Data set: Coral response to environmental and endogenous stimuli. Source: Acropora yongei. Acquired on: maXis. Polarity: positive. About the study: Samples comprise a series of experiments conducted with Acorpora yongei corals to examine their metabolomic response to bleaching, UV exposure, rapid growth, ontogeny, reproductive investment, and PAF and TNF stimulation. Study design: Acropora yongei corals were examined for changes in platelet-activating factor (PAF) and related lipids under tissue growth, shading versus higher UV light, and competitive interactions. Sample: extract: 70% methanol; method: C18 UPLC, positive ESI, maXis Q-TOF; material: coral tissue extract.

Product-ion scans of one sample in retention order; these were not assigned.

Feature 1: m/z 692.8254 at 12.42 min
mass: 226.9512,158.9641,354.8906,216.9290,404.9213,434.8849,244.9483,352.8990,404.9721,421.0807,472.9038,294.9343,430.9084,159.9603,190.9131,309.9848,417.9177,284.9620,368.1360,431.9143,362.9272,200.9548,161.0142,218.9142,227.9547,268.9667,420.8806,252.0950,295.9370,283.0102,313.0805,610.8669,422.8771,145.9568,336.9232,498.9163
int: 1000,496,263,261,227,213,181,178,176,159,156,153,153,150,150,150,147,142,142,142,139,136,133,130,130,130,130,127,127,125,125,125,122,119,116,113

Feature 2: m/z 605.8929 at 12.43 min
mass: 200.9513,226.9500,265.9648,266.9560,129.9866,158.9635,197.9719,228.9618,245.0785,268.9301,336.9308,242.9297,265.8094,243.9473,456.0734,221.9814,266.9788,295.0023,216.9224,334.9537,453.1540,576.2935,158.9923,305.9444,415.9173,447.9055,567.1145,572.3397,229.7786,524.8752,233.9118,379.9296,294.9446,404.9190,375.9349,470.3618
int: 1000,367,270,270,233,231,215,166,155,155,134,129,129,122,120,113,106,102,99,97,97,95,92,92,92,92,92,92,90,90,85,85,83,83,76,76

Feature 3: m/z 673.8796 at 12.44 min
mass: 226.9523,200.9524,265.9611,294.9345,336.9261,158.9593,47.0155,269.9657,362.9204,276.9424,660.8378,401.9349,352.8927,341.1668,447.9076,268.9533,235.1706,366.0531,436.2711,440.9516,499.9068,671.5734,472.9074,508.9399,514.8880,330.9701,651.8796,537.2440,242.9211,129.9879,362.3085,404.9148,430.9169,448.8980,470.9404,363.9354
int: 1000,816,500,427,417,326,274,236,226,215,212,208,205,198,191,184,181,181,181,177,174,167,163,163,156,153,153,146,142,139,139,139,139,132,132,128

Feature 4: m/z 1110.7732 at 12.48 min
mass: 226.9488,770.8529,430.9197,702.8675,906.8222,634.8749,566.8867,838.8635,498.9009,703.8555,873.3279,500.8983,158.9680,635.0977,676.8994,294.9355,447.8976,1042.8633,840.9116,430.6970,108.9477,437.1683,841.8005,265.9613,839.8500,839.8904,199.9844,705.8773,873.7926,228.9552,910.7424,574.9838,943.9701,704.8519,393.3050,709.1275
int: 1000,536,424,397,388,306,255,221,209,197,197,191,176,173,167,151,148,142,136,133,130,121,121,118,118,118,112,112,112,109,109,106,106,103,100,100

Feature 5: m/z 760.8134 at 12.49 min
mass: 226.9516,430.9169,352.8980,216.9239,200.9525,362.9211,242.9267,502.8644,353.8907,135.0087,608.8826,420.8747,422.8773,421.8916,422.9183,540.8911,634.8721,218.9167,338.9164,355.0673,472.8956,693.8264,375.3246,394.2962,680.8440,129.9853,366.9018,404.9069,304.9732,348.9959,413.2662,353.9169,498.9029,393.2971,419.1655,431.9328
int: 1000,548,499,385,305,269,258,247,208,191,188,172,169,166,166,158,155,150,144,144,144,139,136,136,133,130,130,130,127,127,127,125,125,122,122,122

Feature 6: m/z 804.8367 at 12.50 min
mass: 226.9487,430.9119,158.9654,702.8682,362.9227,498.8956,634.8837,364.9334,530.8792,226.7539,598.8574,363.9186,600.8676,227.9603,801.6778,294.9238,446.8848,710.8900,310.9144,532.8800,641.4194,401.9206,566.8853,608.8896,265.9567,531.0991,216.9313,635.8972,640.8298,770.8423,600.8237,670.1972,464.8664,761.2253,431.9174,472.3494
int: 1000,702,428,395,388,264,248,233,196,193,193,174,171,161,161,158,155,155,149,149,149,146,146,143,140,140,137,130,130,130,127,124,118,115,112,109

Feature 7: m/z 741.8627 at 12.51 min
mass: 265.9634,226.9504,336.9318,404.9169,200.9481,401.9408,362.9229,472.9055,498.9240,430.9122,540.8906,333.9470,266.9637,475.3516,535.2302,354.8997,265.9937,459.8938,579.9062,401.9770,158.9622,488.8667,123.0360,158.9823,379.9153,197.9778,420.9286,641.1371,515.9001,408.8974,739.7344,493.2371,294.9527,469.9194,669.6306,709.1188
int: 1000,954,771,613,569,500,430,344,328,298,298,238,212,202,202,192,189,182,179,172,169,169,166,162,162,156,156,156,152,149,149,146,142,142,142,142

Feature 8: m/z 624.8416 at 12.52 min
mass: 226.9522,218.9187,216.9197,200.9550,158.9630,294.9614,129.9879,352.9043,386.2300,407.9120,309.1553,419.3011,353.0984,482.8526,271.9837,336.9244,526.8103,220.9153,227.9524,238.9733,294.9375,341.3544,257.0638,414.4616,270.9836,457.1707,340.3660,132.9864,366.9066,503.4149,160.9608,417.1400,287.1155,265.9587,285.1159,354.8995
int: 1000,367,313,226,216,194,188,185,179,179,172,172,169,169,166,166,166,157,157,154,154,154,151,151,147,135,132,129,129,129,125,125,122,119,119,119

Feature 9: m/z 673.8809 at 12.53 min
mass: 200.9532,226.9497,336.9271,265.9590,362.9280,248.2038,445.3881,405.2232,409.1829,446.8991,221.9724,228.9466,244.9164,430.9036,401.9304,242.9210,333.9490,330.8577,498.9059,579.9106,294.9373,301.0902,354.2734,266.9680,477.3753,158.9651,155.0695,512.9072,537.9035,219.0938,404.9228,475.2341,378.8808,469.9387,437.1858,197.9720
int: 1000,938,564,303,292,180,174,166,149,146,138,138,138,135,132,129,126,121,121,121,118,115,115,112,110,107,104,104,101,98,98,98,96,96,93,90

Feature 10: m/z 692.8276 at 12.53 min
mass: 226.9507,284.9050,294.9417,352.8960,216.9213,362.9197,200.9541,90.9809,285.1123,134.9997,690.5187,336.9253,227.9480,244.2690,472.8959,357.1259,502.2721,354.9480,409.1426,614.8112,410.8673,421.8884,265.9536,311.9221,376.9734,354.8992,540.8986,303.1172,385.2721,404.9190,690.6428,243.9395,430.9168,218.9078,158.9622,422.8782
int: 1000,239,220,207,205,205,175,141,141,136,134,130,120,120,118,111,111,109,109,109,107,105,100,100,100,98,98,95,95,95,95,93,93,91,86,86

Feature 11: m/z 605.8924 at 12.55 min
mass: 200.9529,265.9603,158.9631,197.9742,226.9509,440.0403,368.8870,379.9153,221.9590,262.8581,129.9868,266.9770,519.8256,147.9997,243.9485,336.9216,459.1761,267.9634,198.9516,247.1324,198.0026,260.9386,302.2029,294.9301,603.4009,273.1463,362.9180,216.9191,268.9362,268.9721,444.9970,231.0228,330.9912,499.2343,223.8499,437.1894
int: 1000,403,365,331,256,195,187,184,173,168,163,157,157,155,152,152,133,128,125,125,120,120,117,115,115,112,109,104,104,104,99,96,96,96,93,93

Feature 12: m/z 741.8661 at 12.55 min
mass: 226.9504,265.9629,336.9270,362.9249,404.9146,472.8993,200.9504,469.9148,200.9877,226.9933,430.9152,158.9615,514.8961,515.8976,331.1107,468.8602,582.8802,417.2001,270.9749,472.9413,514.8555,174.9360,353.1464,379.2484,383.2118,379.9244,437.1686,401.9322,243.9516,381.2895,198.9474,227.9658,420.8461,498.8929,583.8608,434.8748
int: 1000,758,571,560,332,259,228,214,212,212,195,187,176,176,173,159,159,153,150,150,150,145,145,139,139,131,128,125,123,123,120,117,117,117,117,114

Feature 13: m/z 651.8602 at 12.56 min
mass: 226.9503,265.9604,566.8860,362.9304,243.9391,158.9631,108.9478,336.9317,135.0018,107.9654,228.9524,247.0824,401.9284,175.9482,242.8463,403.1182,472.9023,227.9628,430.9061,463.9048,469.9295,464.9041,465.1058,244.9411,391.9015,462.8895,242.9269,379.9160,385.1856,404.9263,373.9343,385.2709,378.9113,378.9462,197.9746,236.8823
int: 1000,396,293,284,249,177,174,162,154,152,152,149,142,134,134,132,132,127,124,122,122,119,119,112,112,112,109,107,107,102,99,99,97,97,92,92

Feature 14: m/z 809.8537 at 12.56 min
mass: 226.9507,265.9580,150.1279,362.9292,469.9198,336.9218,404.9121,401.9358,158.9688,200.9503,472.9015,227.9507,430.9130,77.9323,354.9063,652.8901,375.9381,369.0782,402.9398,676.9310,294.9325,469.9526,571.8770,672.6196,266.9652,583.8656,641.1460,540.8963,573.9396,562.3889,295.0839,468.1494,566.8807,763.5701,447.8975,511.9200
int: 1000,633,431,386,364,348,327,311,231,202,199,181,181,176,176,165,154,152,152,152,149,141,138,138,136,136,133,130,128,125,122,122,122,122,120,120

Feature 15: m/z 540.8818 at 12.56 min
mass: 200.9502,129.9858,265.9647,158.9630,226.9462,174.9334,538.5977,136.0026,197.9810,135.0035,477.2356,176.9740,271.7765,198.9558,507.2837,140.9555,269.1320,337.9282,132.9884,295.1488,160.9680,267.0531,539.3254,268.9395,225.0724,336.9411,252.9636,493.5411,538.3045,162.9460,198.9755,309.2317,451.2869,202.9874,385.0724,201.1429
int: 1000,559,344,271,244,206,206,188,185,182,171,165,159,156,156,141,141,141,138,138,135,135,135,124,121,121,115,115,112,109,109,97,97,94,91,88

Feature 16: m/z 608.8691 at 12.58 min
mass: 200.9507,226.9491,265.9581,378.9161,336.9281,227.9515,268.9439,129.9970,270.9816,205.0487,355.0834,364.1901,395.3494,242.9275,294.9274,362.9293,158.9664,431.8970,379.9240,375.9391,150.1285,472.8905,174.9338,230.0564,249.1111,269.0413,244.9167,266.9649,448.9025,449.9404,369.8900,514.8884,197.9723,276.9260,301.2115,312.9180
int: 1000,739,231,228,226,221,207,169,165,153,148,136,136,132,132,132,125,122,115,111,108,108,104,104,104,104,101,101,99,94,92,92,87,87,87,87

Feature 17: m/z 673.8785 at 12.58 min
mass: 265.9617,226.9529,200.9510,336.9314,158.9643,294.9388,268.9512,401.3630,613.5740,222.9849,362.9320,438.8816,216.9255,431.1611,266.0108,491.8858,670.4603,367.2042,542.8867,311.9212,174.9338,375.9275,401.9382,378.9975,422.8623,107.9657,600.8630,378.9122,450.8654,625.8155,349.2127,405.9211,421.8971,281.1613,430.9065,469.2794
int: 1000,897,769,324,263,208,199,184,170,167,164,164,161,161,155,152,152,149,149,146,143,143,143,140,140,135,129,126,117,117,114,114,114,111,111,111

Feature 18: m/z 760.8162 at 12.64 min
mass: 226.9510,362.9232,430.9155,218.9230,216.9200,352.9050,336.9244,265.9682,198.9504,608.8992,158.9598,287.0545,282.9724,200.9541,270.9817,472.8968,301.2111,422.9004,404.9196,489.8921,519.1821,700.8171,140.9533,284.9123,281.9372,350.9437,393.2963,354.9779,460.4569,300.1930,420.8745,690.1473,201.9568,438.2516,460.9139,532.2504
int: 1000,443,347,294,249,241,235,233,185,185,177,177,174,165,160,157,151,151,148,148,148,146,137,137,134,134,134,123,123,120,120,120,118,115,115,115

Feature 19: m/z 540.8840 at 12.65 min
mass: 200.9508,226.9519,135.0000,158.9659,197.9747,218.9641,129.9888,199.0008,265.9746,176.0090,130.9743,474.3188,243.9486,151.1223,201.9510,179.1303,273.1431,408.2330,341.2583,154.9628,242.9208,201.1910,266.9589,510.2556,270.9832,501.4068,517.9219,538.5910,128.9529,337.9283,539.2632,475.2771
int: 1000,284,234,142,136,129,123,123,123,119,117,117,113,109,98,96,96,96,94,92,86,77,75,73,67,67,65,63,56,52,52,44

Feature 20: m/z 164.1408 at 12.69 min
mass: 135.1039,134.0965,149.1210,120.0801,164.1427,136.1079,148.1117,106.0633,108.0897,147.1006,132.0791,121.0900,115.0547,146.0934,150.1600,130.0400,122.0923,150.1210,131.0564,96.0788,133.0844,91.0512,121.9237,161.1019,161.1678
int: 1000,869,420,401,278,225,127,116,101,98,86,84,83,81,80,79,77,77,70,69,64,62,61,57,54

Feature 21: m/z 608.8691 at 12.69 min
mass: 336.9243,200.9512,404.9138,265.9626,270.9802,226.9514,362.9168,472.9029,515.8787,268.9282,446.9014,268.9724,314.1827,321.0099,337.0767,158.9606,201.9540,266.9639,430.9375,447.9066,264.9728,305.1719,551.4656,426.9312,374.3120,433.9006,395.1590,498.8961,265.1608,463.2198,582.8762,401.9289,430.9021,333.9527,279.1257,474.9912
int: 1000,604,604,490,435,425,291,216,214,144,144,139,137,137,134,132,132,127,127,127,124,119,117,112,109,107,104,104,99,95,92,87,87,82,80,80

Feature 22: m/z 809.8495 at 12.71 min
mass: 226.9509,265.9609,150.1232,401.9329,404.9141,430.9173,294.9406,469.9245,336.9286,362.9286,702.8641,472.8988,393.3097,431.9130,443.1942,227.9494,537.9081,218.9239,420.8875,311.9116,381.0532,446.8972,438.1976,378.9002,432.9269,437.1963,158.9627,135.1036,673.6479,362.9706,401.2190,470.9310,243.1103,434.9168,579.2447,579.8850
int: 1000,817,766,635,410,404,397,313,293,280,267,234,225,222,215,202,186,182,179,176,176,176,169,166,166,166,163,160,160,153,153,153,150,150,150,150

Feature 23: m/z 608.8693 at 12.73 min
mass: 336.9277,226.9520,472.8992,200.9528,265.9638,158.9648,270.9727,362.9234,498.8980,337.9241,349.2682,404.9124,337.0111,340.0062,239.1271,606.4023,420.2184,546.3044,469.9087,340.2705,393.3045,515.8888,430.9309,364.9612,583.9003,106.9486,312.9142,333.9513,545.1329,402.2643,335.0047,434.8838,339.0295,561.1635,291.1151,298.3239
int: 1000,434,425,312,252,237,230,194,185,180,175,158,151,149,139,137,134,134,132,130,127,122,120,117,117,115,115,115,115,113,110,110,108,108,106,106

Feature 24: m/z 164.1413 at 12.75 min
mass: 135.1032,134.0971,149.1178,148.1126,120.0772,164.1409,131.0700,133.0827,136.1088,130.0672,146.0933,70.9377,121.0848,93.0713,119.0707,145.1064,107.0688,98.8983,106.0682,137.1050,107.0885,122.0929,103.0537
int: 1000,574,297,290,238,126,87,78,77,72,71,70,70,68,66,66,63,59,57,54,53,53,52

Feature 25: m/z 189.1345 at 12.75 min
mass: 134.0957,149.1191,150.1232,148.1087,135.1025,174.1132,189.1375,161.1121,132.0744,159.0926,104.0480,171.0934,129.1157,115.0530,173.1063,156.0350,160.1051,158.0901,122.0951,159.2005,93.1135,66.9720
int: 1000,585,431,344,331,232,222,203,190,187,180,177,167,158,154,151,141,129,113,68,61,55

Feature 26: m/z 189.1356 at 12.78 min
mass: 134.0971,149.1195,106.9031,158.0950,174.1156,172.1153,175.1098,133.8735,150.1184,159.0913,160.1032,144.0797,135.0978,148.1087,173.1062,175.0598
int: 1000,617,193,158,143,141,141,138,138,136,123,116,104,104,84,49

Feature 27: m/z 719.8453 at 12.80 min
mass: 226.9502,158.9629,379.9154,362.9270,216.9220,378.9022,265.9631,200.9561,447.9013,243.9426,242.9235,197.9718,359.2159,310.9454,472.8894,430.9156,255.9299,380.9440,270.9766,404.9159,469.9166,515.1446,595.8669,636.7393,540.9211,304.9769,311.9288,397.2303,422.8736,465.1487,487.3006,600.8420,337.9355,538.9696,175.0334,242.9580
int: 1000,385,260,254,235,229,215,196,193,176,170,168,165,162,159,156,154,142,137,134,134,134,134,134,131,129,126,126,126,126,126,126,120,120,117,117

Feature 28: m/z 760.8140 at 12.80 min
mass: 226.9509,216.9229,430.9158,540.8984,158.9620,362.9214,294.9342,270.9779,352.8984,420.8857,354.8952,423.8727,243.9330,404.9200,431.9140,298.9114,540.8563,227.9559,351.0775,498.3676,660.8247,355.2513,265.9609,366.9098,486.9756,541.8936,744.8383,200.9517,267.1117,475.9193,542.9171,414.9391,446.9008,379.9037,472.8931,634.8776
int: 1000,420,349,332,299,287,279,262,253,228,197,186,172,169,166,163,163,155,152,149,146,144,135,135,135,132,132,130,130,127,127,124,124,121,121,121

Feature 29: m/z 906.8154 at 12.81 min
mass: 430.9143,226.9512,362.9258,498.8994,566.8881,634.8820,294.9400,770.8434,568.9006,838.8340,432.9201,702.8487,499.9166,431.9141,363.9311,563.7870,504.8664,692.8212,474.9214,703.8714,681.9268,636.8903,364.9303,227.9989,635.9005,159.9698,228.9555,428.6556,473.9245,501.1484,608.8397
int: 1000,721,645,574,274,229,112,109,108,89,89,77,76,70,59,58,53,52,50,50,49,48,47,46,45,44,44,44,43,43,43

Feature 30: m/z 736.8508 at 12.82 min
mass: 226.9509,430.9149,158.9637,362.9241,566.8862,437.1813,498.9059,294.9376,134.9973,734.4277,363.9312,462.8829,404.9105,430.7719,634.8882,702.8622,464.8820,499.8959,532.8884,626.8303,573.1630,636.8853,667.0417,431.9080,432.9137,503.8921,605.9263,703.8636,259.9174,499.3101,665.5880,504.9514,175.0309,393.8937,569.5667,671.5880
int: 1000,896,717,645,369,348,331,317,272,228,203,200,186,179,176,176,155,155,155,155,152,152,152,145,141,141,141,141,138,138,135,131,128,128,124,124

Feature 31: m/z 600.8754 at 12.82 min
mass: 226.9504,362.9222,430.9115,158.9650,294.9358,566.8839,498.9063,363.9216,498.9811,227.9548,433.9251,394.8788,200.9624,326.9020,393.9016,431.9102,242.9239,432.9116,228.9643,434.9003,599.2579,447.9071,500.8989,598.8098,363.0433,181.0854,435.1614,397.0281,565.1156,261.1059,473.1796,243.9610,543.1453,598.1964,599.2141,394.9253
int: 1000,555,422,402,320,162,141,115,98,92,82,79,77,74,74,71,70,68,67,67,67,65,65,63,61,60,58,55,55,54,54,51,51,51,51,49

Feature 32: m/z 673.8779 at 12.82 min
mass: 226.9508,265.9601,158.9659,129.9877,336.9291,200.9495,401.9269,617.3349,130.9857,221.1102,235.0879,422.9352,309.0359,393.2936,362.9254,606.4996,301.1280,430.9130,434.8584,379.9039,672.2920,197.9747,435.1697,472.9285,404.9149,198.9559,294.9391,266.9757,437.4019,573.1534,599.0144,439.8652,242.9270,333.9517,323.9831,365.8928
int: 1000,633,363,323,276,251,196,196,189,177,177,165,161,158,155,152,149,149,146,143,140,137,137,137,134,127,127,124,124,124,124,121,118,115,112,106

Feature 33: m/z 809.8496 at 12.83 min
mass: 226.9506,472.9057,150.1279,265.9613,404.9174,129.9862,401.9327,200.9537,470.9268,336.9266,362.9278,505.1750,430.9340,479.1943,608.8593,583.8948,227.9582,242.9208,107.9551,151.1247,203.1208,432.9073,608.8986,270.9767,446.8968,507.2346,537.9050,336.0104,469.9221,582.8709,158.9624,647.9064,294.9355,473.8898,363.9388,605.9019
int: 1000,518,469,465,413,383,337,271,267,257,208,195,191,178,178,175,172,172,168,168,168,168,162,155,155,155,155,152,152,152,149,149,145,145,142,139

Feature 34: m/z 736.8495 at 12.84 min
mass: 226.9495,430.9128,498.8986,362.9258,566.8964,158.9611,432.9137,197.9811,294.9417,295.9368,354.9061,634.8632,226.9849,702.8685,490.8696,243.9359,265.9678,141.9068,395.8904,329.2482,703.7958,379.9073,532.8695,265.9451,395.0000,695.8724,296.9978,404.9261,499.9234,554.9799,707.8351,393.2971,381.3011,464.9510,527.9973,556.8615
int: 1000,567,463,427,293,282,183,139,137,125,125,125,124,124,112,110,100,98,95,91,91,85,85,83,83,83,81,81,79,79,79,77,75,75,75,75

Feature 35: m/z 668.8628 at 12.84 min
mass: 226.9500,430.9126,498.8971,362.9259,566.8880,634.8751,502.8734,363.9251,567.8670,158.9664,635.8855,394.8722,465.2128,600.4319,301.2037,352.8940,636.8915,226.9841,227.9490,532.4836,559.0145,420.8949,228.9643,385.2401,648.0678,353.2733,404.9039,294.9300,310.2086,323.1093,665.5051,160.9654,624.8332,378.8956,394.8877,363.0808
int: 1000,467,243,220,155,151,132,117,98,81,81,72,70,66,64,64,62,61,59,59,59,58,57,57,57,56,56,55,55,53,53,51,51,49,49,47

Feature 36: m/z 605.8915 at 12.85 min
mass: 200.9507,226.9527,158.9608,265.9626,197.9765,129.9861,106.9483,488.1485,427.2389,378.8956,603.4074,439.8730,337.1894,335.2116,419.2389,435.8919,437.1767,198.9529,375.9418,217.9197,221.9749,571.2676,323.1379,359.1477,446.8837,216.9161,362.9254,90.9845,252.7989,566.2557,319.1862,336.9117,244.1287,545.2711,195.0007,243.9390
int: 1000,799,454,402,381,317,198,195,177,174,174,162,159,156,156,149,149,143,143,140,140,140,137,137,134,131,131,128,128,125,122,122,116,116,113,113

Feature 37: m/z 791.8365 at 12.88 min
mass: 226.9504,566.8664,430.9120,362.9211,469.9246,673.8859,270.9696,431.8912,227.9444,570.8868,517.8666,362.9630,447.9005,499.9142,744.8722,591.8262,540.8972,401.9258,488.8783,336.9181,454.9592,526.8954,602.3690,635.8951,265.9547,420.1641,498.8929,702.9138,158.9567,449.0906,634.8548,653.8659,437.1972,610.8486,669.1084,420.9027
int: 1000,290,282,248,194,189,166,166,163,163,161,158,152,149,149,138,135,132,132,130,130,130,127,127,121,121,118,115,113,113,113,110,107,104,104,101

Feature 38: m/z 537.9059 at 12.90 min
mass: 200.9512,129.9881,265.9608,158.9632,226.9502,299.0804,477.2841,366.8950,199.9651,269.2042,107.9718,200.9823,294.9407,536.3093,415.3005,535.3273,239.9586,227.9510,243.9457,98.9182,268.9361,337.1644,431.2474,434.8878,130.9904,174.9468,263.1393,392.1778,420.3161,281.3145,175.0389,336.9301,376.3169,535.4094,221.9635,197.9765
int: 1000,773,700,568,523,209,177,174,162,162,159,159,156,153,150,150,147,144,144,141,135,135,135,132,129,129,129,129,129,121,115,115,115,115,109,106

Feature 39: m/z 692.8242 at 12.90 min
mass: 226.9499,216.9243,352.8969,542.8760,690.6495,519.2865,608.8647,90.9752,200.9523,292.9617,479.2252,362.9186,557.0316,446.9266,159.9598,336.9122,421.0468,217.9318,285.9093,106.9526,313.9358,350.0868,197.9720,301.1766,544.9422,135.0020,198.9561,354.8955,366.8913,242.9365,502.8672,690.4822,354.0824,570.8621,294.9418,284.9074
int: 1000,443,258,258,216,207,204,195,195,192,183,180,168,165,162,153,153,150,150,147,147,147,144,144,144,141,141,138,138,135,135,132,129,129,126,120

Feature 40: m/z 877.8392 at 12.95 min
mass: 226.9515,472.9007,469.9239,430.9103,404.9095,537.9144,362.9224,265.9648,401.9354,336.9225,608.8761,770.8606,217.0997,498.8910,540.8884,541.9072,354.8987,402.9370,676.8449,279.7274,158.9662,242.9330,277.1306,400.9115,545.4617,307.1144,378.9073,789.8362,353.0490,431.9210,500.9653,297.9933,692.8415,718.5444,214.9334,558.8499
int: 1000,887,734,622,563,538,497,454,387,315,301,266,257,257,246,246,240,237,214,191,179,176,176,176,173,168,168,165,162,162,162,156,156,156,150,150
